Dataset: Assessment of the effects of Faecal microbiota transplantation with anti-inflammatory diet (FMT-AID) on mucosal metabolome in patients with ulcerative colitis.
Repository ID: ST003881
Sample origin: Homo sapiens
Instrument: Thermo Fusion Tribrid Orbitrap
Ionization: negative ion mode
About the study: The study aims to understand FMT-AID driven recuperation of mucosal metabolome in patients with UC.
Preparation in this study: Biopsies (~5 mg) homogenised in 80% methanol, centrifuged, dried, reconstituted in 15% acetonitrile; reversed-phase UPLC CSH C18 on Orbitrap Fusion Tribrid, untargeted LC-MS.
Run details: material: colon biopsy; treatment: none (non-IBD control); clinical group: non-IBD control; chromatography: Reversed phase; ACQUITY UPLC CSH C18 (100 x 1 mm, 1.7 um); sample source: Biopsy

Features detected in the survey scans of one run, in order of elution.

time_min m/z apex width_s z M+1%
9.17 267.088 3.3e4 9 - -
9.17 539.251 3.1e4 14 - -
9.17 259.192 2.1e4 10 - -
9.17 112.988 2.0e4 57 - -
9.17 315.135 1.9e4 16 - -
9.17 225.032 1.6e4 10 - -
9.17 195.066 1.6e4 16 - -
9.20 173.118 1.3e5 7 - -
9.20 294.049 6.6e4 7 - -
9.20 283.021 6.5e4 7 - -
9.20 248.044 6.4e4 7 - -
9.20 316.213 4.7e4 10 - -
9.20 325.166 4.5e4 17 - -
9.20 464.302 2.9e4 7 - -
9.20 224.057 1.7e4 7 - -
9.23 146.046 3.0e5 23 - -
9.23 128.035 2.7e5 17 - -
9.23 135.031 2.0e5 23 - -
9.23 179.056 1.9e5 12 - -
9.23 197.808 1.8e5 19 - -
9.23 267.074 1.7e5 9 - -
9.23 195.811 1.5e5 19 - -
9.23 417.190 1.4e5 10 - -
9.23 306.058 1.3e5 16 - -
9.23 279.039 1.1e5 12 - -
9.23 225.150 1.1e5 7 - -
9.23 145.062 1.0e5 10 - -
9.23 117.019 9.8e4 30 - -
9.23 211.134 9.4e4 9 - -
9.23 326.904 8.8e4 23 - -
9.23 215.033 8.1e4 7 - -
9.23 199.805 8.0e4 17 - -
9.23 197.020 7.0e4 12 - -
9.23 199.134 6.5e4 9 - -
9.23 214.049 5.7e4 16 - -
9.23 132.030 5.1e4 21 - -
9.23 394.891 4.4e4 24 - -
9.23 245.971 4.4e4 19 - -
9.23 257.819 4.0e4 23 - -
9.23 357.056 3.3e4 12 - -
9.23 191.995 3.3e4 7 - -
9.23 199.038 3.3e4 10 - -
9.23 297.083 3.1e4 19 - -
9.23 333.094 3.0e4 7 - -
9.23 217.030 2.5e4 9 - -
9.23 244.986 2.5e4 23 - -
9.23 209.067 2.2e4 17 - -
9.23 173.104 2.2e4 19 - -
9.23 191.929 2.0e4 19 - -
9.23 269.088 1.9e4 9 - -
9.23 193.035 1.8e4 219 - -
9.23 245.043 1.6e4 9 - -
9.23 174.041 1.3e4 7 - -
9.26 253.145 3.0e5 16 - -
9.26 173.894 2.8e5 10 - -
9.26 197.890 2.5e5 16 - -
9.26 158.978 2.5e5 16 - -
9.26 141.868 1.7e5 10 - -
9.26 102.949 1.7e5 23 - -
9.26 175.891 1.7e5 10 - -
9.26 158.847 1.5e5 10 - -
9.26 138.907 1.4e5 10 - -
9.26 207.919 1.4e5 16 - -
9.26 258.916 1.4e5 24 - -
9.26 181.072 1.4e5 45 - -
9.26 122.894 1.3e5 10 - -
9.26 336.859 1.2e5 21 - -
9.26 174.865 1.2e5 10 - -
9.26 226.966 1.1e5 10 - -
9.26 103.920 1.1e5 19 - -
9.26 143.865 9.8e4 10 - -
9.26 322.880 9.2e4 25 - -
9.26 159.879 9.1e4 10 - -
9.26 92.920 9.0e4 10 - -
9.26 130.875 8.9e4 10 - -
9.26 178.920 8.8e4 9 - -
9.26 152.002 8.3e4 12 - -
9.26 157.012 8.2e4 12 - -
9.26 199.887 7.8e4 16 - -
9.26 153.900 7.6e4 16 - -
9.26 166.833 7.5e4 10 - -
9.26 168.875 6.8e4 10 - -
9.26 188.933 6.4e4 21 - -
9.26 266.088 6.4e4 9 - -
9.26 276.018 5.8e4 9 - -
9.26 304.909 5.2e4 9 - -
9.26 256.060 5.1e4 9 - -
9.26 183.848 5.1e4 9 - -
9.26 233.971 5.0e4 12 - -
9.26 161.842 5.0e4 10 - -
9.26 161.876 4.6e4 10 - -
9.26 161.045 4.6e4 214 - -
9.26 269.938 4.6e4 7 - -
9.26 124.886 4.4e4 12 - -
9.26 178.904 4.4e4 12 - -
9.26 308.864 4.4e4 19 - -
9.26 188.949 4.3e4 12 - -
9.26 326.830 4.1e4 25 - -
9.26 124.891 3.9e4 14 - -
9.26 144.943 3.8e4 19 - -
9.26 219.955 3.6e4 12 - -
9.26 214.033 3.5e4 12 - -
9.26 104.928 3.5e4 23 - -
9.26 265.989 3.4e4 9 - -
9.26 155.928 3.3e4 16 - -
9.26 142.876 3.2e4 10 - -
9.26 157.863 3.2e4 12 - -
9.26 155.874 3.0e4 9 - -
9.26 227.960 2.9e4 12 - -
9.26 165.040 2.8e4 23 - -
9.26 185.866 2.8e4 14 - -
9.26 193.877 2.8e4 9 - -
9.26 262.002 2.7e4 9 - -
9.26 185.845 2.7e4 9 - -
9.26 387.115 2.5e4 14 - -
9.26 223.942 2.5e4 9 - -
9.26 220.083 2.5e4 7 - -
9.26 203.960 2.5e4 9 - -
9.26 214.897 2.4e4 7 - -
9.26 259.987 2.4e4 9 - -
9.26 196.023 2.4e4 10 - -
9.26 294.954 2.2e4 75 - -
9.26 122.976 2.2e4 24 - -
9.26 94.917 2.1e4 9 - -
9.26 134.914 2.1e4 14 - -
9.26 320.887 2.0e4 19 - -
9.26 239.077 1.9e4 78 - -
9.26 297.171 1.9e4 39 - -
9.26 217.931 1.8e4 7 - -
9.26 195.051 1.8e4 19 - -
9.26 177.888 1.7e4 12 - -
9.26 145.942 1.6e4 71 - -
9.26 182.009 1.5e4 31 - -
9.26 201.802 1.4e4 10 - -
9.29 367.213 1.1e5 9 - -
9.29 399.203 9.5e4 7 - -
9.29 431.229 7.1e4 7 - -
9.29 169.087 5.3e4 19 - -
9.29 191.855 5.1e4 19 - -
9.29 437.216 4.9e4 12 - -
9.29 174.002 4.2e4 14 - -
9.29 135.030 4.1e4 30 - -
9.29 134.866 3.9e4 17 - -
9.29 221.118 3.6e4 17 - -
9.29 211.036 3.5e4 12 - -
9.29 385.179 3.3e4 9 - -
9.29 217.976 3.0e4 7 - -
9.29 449.128 3.0e4 9 - -
9.29 201.150 2.8e4 9 - -
9.29 197.963 2.6e4 30 - -
9.29 123.902 2.3e4 12 - -
9.29 197.043 2.3e4 14 - -
9.29 248.887 1.8e4 14 - -
9.29 228.964 1.7e4 7 - -
9.29 197.009 1.6e4 71 - -
9.29 177.040 1.4e4 12 - -
9.29 172.958 1.4e4 12 - -
9.29 194.995 1.4e4 17 - -
9.32 251.129 2.7e5 9 - -
9.32 272.187 1.8e5 7 - -
9.32 249.113 1.6e5 9 - -
9.32 227.129 1.3e5 9 - -
9.32 187.134 1.0e5 9 - -
9.32 412.198 5.5e4 7 - -
9.32 411.239 5.4e4 9 - -
9.32 255.822 4.7e4 23 - -
9.32 279.124 3.5e4 7 - -
9.32 371.245 1.9e4 14 - -
9.32 271.835 1.7e4 10 - -
9.32 269.838 1.6e4 10 - -
9.32 345.229 1.4e4 12 - -
9.35 286.203 1.5e5 5 - -
9.35 134.865 6.6e4 23 - -
9.35 136.863 3.7e4 28 - -
9.35 163.929 3.6e4 19 - -
9.35 214.880 3.4e4 14 - -
9.35 207.837 3.0e4 16 - -
9.35 88.040 1.4e4 19 - -
9.38 383.245 1.8e5 12 1 20
9.38 646.190 1.7e5 7 1 39
9.38 179.108 6.0e4 7 - -
9.38 658.174 5.9e4 7 - -
9.38 177.092 5.1e4 12 - -
9.38 632.174 4.1e4 7 - -
9.38 682.151 4.0e4 7 - -
9.38 254.148 3.8e4 14 - -
9.38 271.155 3.6e4 10 - -
9.38 73.352 3.6e4 7 - -
9.38 409.224 3.4e4 7 - -
9.38 205.840 2.9e4 14 - -
9.38 397.221 2.8e4 10 - -
9.41 441.114 1.2e5 7 - -
9.41 477.091 9.3e4 7 - -
9.41 168.043 4.3e4 28 - -
9.41 327.218 4.2e4 16 - -
9.41 209.082 4.1e4 9 - -
9.41 312.851 4.1e4 25 - -
9.41 238.072 2.9e4 12 - -
9.41 338.875 2.1e4 17 - -
9.41 219.845 1.6e4 14 - -
9.43 173.118 2.9e5 9 - -
9.43 394.297 1.9e5 5 - -
9.43 132.868 1.3e5 21 - -
9.43 335.223 7.5e4 7 - -
9.43 462.287 5.9e4 9 - -
9.43 464.184 5.6e4 7 - -
9.43 140.012 5.3e4 19 - -
9.43 240.911 3.3e4 26 - -
9.43 211.918 3.2e4 23 - -
9.43 195.103 2.6e4 10 - -
9.43 180.067 2.1e4 16 - -
9.43 293.180 1.9e4 9 - -
9.43 239.903 1.8e4 10 - -
9.43 285.171 1.6e4 16 - -
9.43 233.861 1.6e4 16 - -
9.46 229.145 2.4e5 7 - -
9.46 241.145 1.1e5 9 - -
9.46 389.211 6.9e4 7 - -
9.46 267.114 6.6e4 7 - -
9.46 267.161 6.5e4 9 - -
9.46 235.098 5.8e4 11 - -
9.46 239.060 4.9e4 11 - -
9.46 357.062 4.6e4 16 - -
9.46 330.175 3.6e4 9 - -
9.46 329.198 3.4e4 10 - -
9.46 574.424 1.8e4 18 - -
9.46 78.959 1.8e4 12 - -
9.49 227.048 2.1e5 7 - -
9.49 464.277 1.2e5 7 - -
9.49 223.134 8.1e4 7 - -
9.49 269.140 6.9e4 19 - -
9.49 504.203 6.5e4 9 - -
9.49 488.239 6.4e4 9 - -
9.49 509.300 4.1e4 7 - -
9.49 504.309 3.8e4 7 - -
9.49 459.263 3.6e4 11 - -
9.49 132.948 2.7e4 18 - -
9.49 104.954 2.4e4 16 - -
9.49 307.155 2.0e4 7 - -
9.49 118.933 1.6e4 18 - -
9.49 524.300 1.4e4 23 - -
9.52 785.476 2.7e5 7 1 47
9.52 492.182 1.7e5 7 1 24
9.52 191.108 1.1e5 7 - -
9.52 538.293 1.0e5 9 1 37
9.52 686.422 4.5e4 7 - -
9.52 548.245 3.9e4 9 - -
9.52 462.262 3.4e4 7 - -
9.52 259.023 3.1e4 26 - -
9.52 229.916 2.2e4 19 - -
9.52 597.306 1.8e4 18 - -
9.52 171.012 1.6e4 21 - -
9.52 571.290 1.6e4 16 - -
9.52 75.009 1.6e4 11 - -
9.55 311.187 2.9e5 9 1 16
9.55 343.073 1.7e5 72 - -
9.55 215.165 7.9e4 9 - -
9.55 331.192 6.9e4 11 - -
9.55 315.182 5.6e4 7 - -
9.55 211.134 5.2e4 11 - -
9.55 163.076 2.5e4 11 - -
9.55 198.932 1.5e4 14 - -
9.58 255.080 2.4e5 5 - -
9.58 518.287 9.1e4 18 1 31
9.58 397.260 5.8e4 18 - -
9.58 704.338 5.2e4 16 1 33
9.58 684.425 3.4e4 7 - -
9.61 220.147 2.8e5 7 - -
9.61 356.172 1.9e5 7 - -
9.61 210.077 1.8e5 7 - -
9.61 506.326 1.6e5 19 1 27
9.61 195.139 1.4e5 7 - -
9.61 393.102 1.4e5 7 - -
9.61 534.358 1.4e5 25 1 34
9.61 331.150 1.3e5 7 - -
9.61 464.315 1.2e5 25 1 26
9.61 377.234 1.2e5 11 1 24
9.61 378.154 1.2e5 7 1 31
9.61 585.354 1.1e5 14 1 26
9.61 377.159 8.1e4 7 - -
9.61 654.310 7.1e4 16 1 39
9.61 640.294 6.0e4 14 1 32
9.61 209.155 4.1e4 11 - -
9.61 626.322 3.4e4 14 - -
9.61 287.187 3.4e4 14 - -
9.61 455.104 3.1e4 14 - -
9.61 337.166 3.1e4 16 - -
9.61 714.294 2.8e4 14 - -
9.61 550.225 2.7e4 12 - -
9.61 142.090 2.3e4 12 - -
9.61 612.389 2.1e4 7 - -
9.61 299.187 1.8e4 12 - -
9.64 315.197 1.3e5 7 - -
9.64 508.342 1.0e5 16 1 26
9.64 568.390 8.0e4 14 1 33
9.64 325.203 6.4e4 9 - -
9.64 369.184 3.4e4 7 - -
9.64 331.177 3.3e4 12 - -
9.64 452.316 3.2e4 19 - -
9.64 396.203 2.7e4 7 - -
9.64 338.234 2.2e4 11 - -
9.64 463.303 1.5e4 12 - -
9.67 456.162 4.3e4 9 - -
9.67 473.164 3.7e4 11 - -
9.67 327.245 3.5e4 11 - -
9.67 463.136 3.4e4 9 - -
9.67 329.197 2.6e4 14 - -
9.67 217.145 2.2e4 11 - -
9.67 251.166 2.1e4 9 - -
9.70 449.175 2.9e5 5 - -
9.70 431.222 2.8e5 5 - -
9.70 395.221 2.6e5 11 1 24
9.70 331.249 2.4e5 9 - -
9.70 451.272 1.2e5 9 - -
9.70 345.229 1.2e5 5 - -
9.70 399.203 1.1e5 7 - -
9.70 702.487 9.2e4 16 1 48
9.70 393.229 7.9e4 9 - -
9.70 327.222 6.4e4 11 - -
9.70 453.106 4.6e4 16 - -
9.70 179.108 4.2e4 7 - -
9.70 307.192 2.9e4 9 - -
9.70 279.161 2.7e4 28 - -
9.70 191.181 2.7e4 14 - -
9.70 655.475 2.6e4 7 - -
9.70 295.228 1.7e4 11 - -
9.73 283.244 2.8e5 14 1 18
9.73 270.208 2.4e5 5 - -
9.73 263.166 2.3e5 7 - -
9.73 427.159 1.6e5 12 1 20
9.73 224.093 9.3e4 7 - -
9.73 363.211 9.2e4 19 1 21
9.73 255.161 6.0e4 9 - -
9.73 255.122 5.2e4 7 - -
9.73 381.266 5.0e4 12 - -
9.73 397.188 3.7e4 11 - -
9.73 259.192 3.2e4 14 - -
9.73 362.292 2.5e4 14 - -
9.73 326.235 1.9e4 7 - -
9.76 229.181 8.8e4 9 - -
9.76 480.343 6.0e4 14 - -
9.76 271.228 4.1e4 7 - -
9.76 295.156 3.2e4 11 - -
9.76 247.171 2.5e4 12 - -
9.79 480.295 2.0e5 7 1 34
9.79 503.239 1.8e5 5 - -
9.79 432.161 4.1e4 20 - -
9.79 239.068 3.9e4 12 - -
9.79 120.203 2.2e4 9 - -
9.82 213.150 1.7e5 9 - -
9.82 283.264 6.8e4 20 - -
9.82 565.288 4.9e4 20 - -
9.82 543.308 3.9e4 18 - -
9.82 483.449 3.5e4 11 - -
9.82 477.203 3.3e4 9 - -
9.82 446.292 2.6e4 7 - -
9.82 578.241 2.4e4 12 - -
9.82 120.328 2.2e4 12 - -
9.85 480.331 2.4e5 18 1 12
9.85 215.165 1.8e5 9 - -
9.85 170.871 1.8e5 11 - -
9.85 126.881 1.8e5 11 - -
9.85 304.225 1.3e5 9 - -
9.85 172.868 1.2e5 11 - -
9.85 538.270 1.1e5 20 1 24
9.85 128.878 9.5e4 11 - -
9.85 120.077 6.9e4 18 - -
9.85 173.894 5.4e4 14 - -
9.85 564.272 4.8e4 14 - -
9.85 480.348 4.2e4 16 - -
9.85 120.079 4.1e4 18 - -
9.85 481.331 3.7e4 19 - -
9.85 570.206 3.1e4 7 - -
9.85 578.290 2.8e4 12 - -
9.85 152.002 2.3e4 9 - -
9.85 626.241 1.6e4 9 - -
9.88 303.221 2.0e5 16 - -
9.88 267.124 2.0e5 7 - -
9.88 707.399 1.1e5 9 1 40
9.88 697.371 1.0e5 9 1 40
9.88 94.159 9.7e4 12 - -
9.88 303.250 9.2e4 14 - -
9.88 480.284 8.9e4 16 - -
9.88 631.475 6.3e4 12 1 52
9.88 304.221 4.4e4 9 - -
9.88 517.152 3.7e4 12 - -
9.88 175.891 3.4e4 9 - -
9.88 483.297 3.4e4 7 - -
9.88 706.393 3.1e4 9 - -
9.88 94.246 2.5e4 9 - -
9.88 453.161 2.0e4 9 - -
9.91 349.239 1.7e5 16 1 21
9.91 257.176 1.7e5 7 - -
9.91 480.327 1.6e5 16 1 35
9.91 690.397 1.4e5 12 1 52
9.91 259.243 1.3e5 14 1 19
9.91 311.186 1.1e5 9 - -
9.91 75.808 1.1e5 16 - -
9.91 717.439 7.5e4 14 1 54
9.91 806.534 6.9e4 9 - -
